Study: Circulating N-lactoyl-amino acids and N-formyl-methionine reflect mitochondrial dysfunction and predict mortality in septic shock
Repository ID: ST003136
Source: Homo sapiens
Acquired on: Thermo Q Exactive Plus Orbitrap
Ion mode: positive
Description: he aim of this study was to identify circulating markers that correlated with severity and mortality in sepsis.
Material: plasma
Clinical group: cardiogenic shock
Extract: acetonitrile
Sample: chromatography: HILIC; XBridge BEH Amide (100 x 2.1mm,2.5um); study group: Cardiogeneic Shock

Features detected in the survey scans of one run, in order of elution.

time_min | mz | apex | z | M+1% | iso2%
2.93 | 572.288 | 4.6e4 | - | - | -
2.93 | 135.044 | 4.0e4 | - | - | -
2.93 | 149.071 | 3.8e4 | - | - | -
2.93 | 402.098 | 3.7e4 | - | - | -
2.96 | 166.072 | 3.9e5 | - | - | -
2.96 | 479.229 | 3.9e5 | 1 | 27 | 5
2.96 | 215.070 | 3.2e5 | 1 | 7 | -
2.96 | 86.060 | 3.2e5 | - | - | -
2.96 | 359.124 | 2.0e5 | 1 | 16 | -
2.96 | 386.124 | 9.9e4 | - | - | -
2.96 | 214.073 | 8.6e4 | - | - | -
2.96 | 523.287 | 8.2e4 | 1 | 30 | -
2.96 | 156.015 | 7.9e4 | - | - | -
2.96 | 477.213 | 7.2e4 | - | - | -
2.96 | 210.114 | 6.3e4 | - | - | -
2.96 | 173.078 | 6.1e4 | - | - | -
2.96 | 470.287 | 5.9e4 | - | - | -
2.96 | 289.252 | 5.3e4 | - | - | -
2.96 | 243.134 | 5.1e4 | - | - | -
2.96 | 162.058 | 5.1e4 | - | - | -
2.96 | 921.617 | 4.7e4 | 1 | 59 | -
2.96 | 330.098 | 4.4e4 | - | - | -
2.96 | 187.108 | 4.2e4 | - | - | -
2.96 | 182.081 | 4.0e4 | - | - | -
2.96 | 193.088 | 3.8e4 | - | - | -
2.98 | 154.061 | 6.4e5 | 1 | 7 | -
2.98 | 286.103 | 4.9e5 | 1 | 11 | -
2.98 | 324.059 | 4.5e5 | 1 | 12 | 6
2.98 | 188.054 | 1.0e5 | - | - | -
2.98 | 195.076 | 6.5e4 | - | - | -
2.98 | 120.044 | 6.1e4 | - | - | -
2.98 | 430.162 | 6.1e4 | - | - | -
2.98 | 185.092 | 5.8e4 | - | - | -
3.00 | 135.092 | 3.9e4 | - | - | -
3.02 | 151.061 | 1.1e6 | 1 | 6 | -
3.02 | 308.085 | 7.8e5 | 1 | 12 | -
3.02 | 141.139 | 2.1e5 | - | - | -
3.02 | 288.087 | 7.5e4 | - | - | -
3.02 | 200.997 | 6.4e4 | - | - | -
3.02 | 128.107 | 4.0e4 | - | - | -
3.04 | 305.085 | 1.0e6 | 1 | 13 | -
3.04 | 122.081 | 5.8e5 | 1 | 4 | -
3.04 | 283.104 | 5.1e5 | 1 | 10 | -
3.04 | 321.059 | 4.1e5 | 1 | 9 | -
3.04 | 341.157 | 2.0e5 | 1 | 13 | -
3.04 | 583.756 | 1.8e5 | 1 | 16 | -
3.04 | 582.245 | 1.3e5 | - | - | -
3.04 | 605.237 | 1.3e5 | 1 | 38 | -
3.04 | 136.062 | 1.2e5 | - | - | -
3.04 | 145.076 | 9.4e4 | - | - | -
3.04 | 101.071 | 6.8e4 | - | - | -
3.04 | 641.213 | 6.4e4 | - | - | -
3.04 | 246.108 | 5.7e4 | - | - | -
3.04 | 175.054 | 5.3e4 | - | - | -
3.04 | 312.126 | 4.4e4 | - | - | -
3.04 | 202.180 | 4.3e4 | - | - | -
3.06 | 279.132 | 3.1e5 | 1 | 13 | -
3.06 | 328.211 | 4.1e4 | - | - | -
3.08 | 118.086 | 6.9e5 | - | - | -
3.08 | 199.001 | 1.6e5 | - | - | -
3.08 | 665.245 | 1.0e5 | 1 | 34 | -
3.08 | 107.967 | 9.6e4 | - | - | -
3.08 | 202.086 | 8.7e4 | - | - | -
3.08 | 218.048 | 7.1e4 | - | - | -
3.08 | 500.178 | 5.7e4 | - | - | -
3.08 | 687.227 | 5.1e4 | 1 | 43 | -
3.08 | 258.153 | 4.4e4 | - | - | -
3.08 | 295.106 | 4.3e4 | - | - | -
3.08 | 227.128 | 3.8e4 | - | - | -
3.10 | 305.197 | 6.5e5 | 1 | 19 | -
3.10 | 235.108 | 4.2e5 | 1 | 14 | -
3.10 | 174.103 | 3.6e5 | 1 | 9 | -
3.10 | 174.998 | 3.4e5 | - | - | -
3.10 | 224.029 | 3.3e5 | 1 | 12 | -
3.10 | 269.126 | 2.5e5 | 1 | 12 | -
3.10 | 104.992 | 2.1e5 | - | - | -
3.10 | 308.183 | 2.0e5 | 1 | 20 | -
3.10 | 200.054 | 2.0e5 | - | - | -
3.10 | 526.265 | 1.4e5 | 1 | 30 | -
3.10 | 285.071 | 1.3e5 | 1 | 17 | -
3.10 | 160.025 | 8.8e4 | - | - | -
3.10 | 286.215 | 8.4e4 | - | - | -
3.10 | 190.972 | 8.2e4 | - | - | -
3.10 | 218.081 | 8.1e4 | - | - | -
3.10 | 441.124 | 7.0e4 | - | - | -
3.10 | 531.220 | 5.1e4 | - | - | -
3.10 | 98.071 | 4.9e4 | - | - | -
3.10 | 254.082 | 4.8e4 | - | - | -
3.10 | 216.123 | 4.7e4 | - | - | -
3.10 | 285.100 | 4.7e4 | - | - | -
3.10 | 126.128 | 4.2e4 | - | - | -
3.10 | 126.066 | 3.7e4 | - | - | -
3.12 | 295.066 | 7.4e5 | - | - | -
3.12 | 181.010 | 1.7e5 | - | - | -
3.12 | 146.060 | 8.4e4 | - | - | -
3.12 | 111.092 | 6.1e4 | - | - | -
3.12 | 130.065 | 5.9e4 | - | - | -
3.12 | 233.092 | 5.4e4 | - | - | -
3.12 | 181.061 | 5.3e4 | - | - | -
3.12 | 197.001 | 4.3e4 | - | - | -
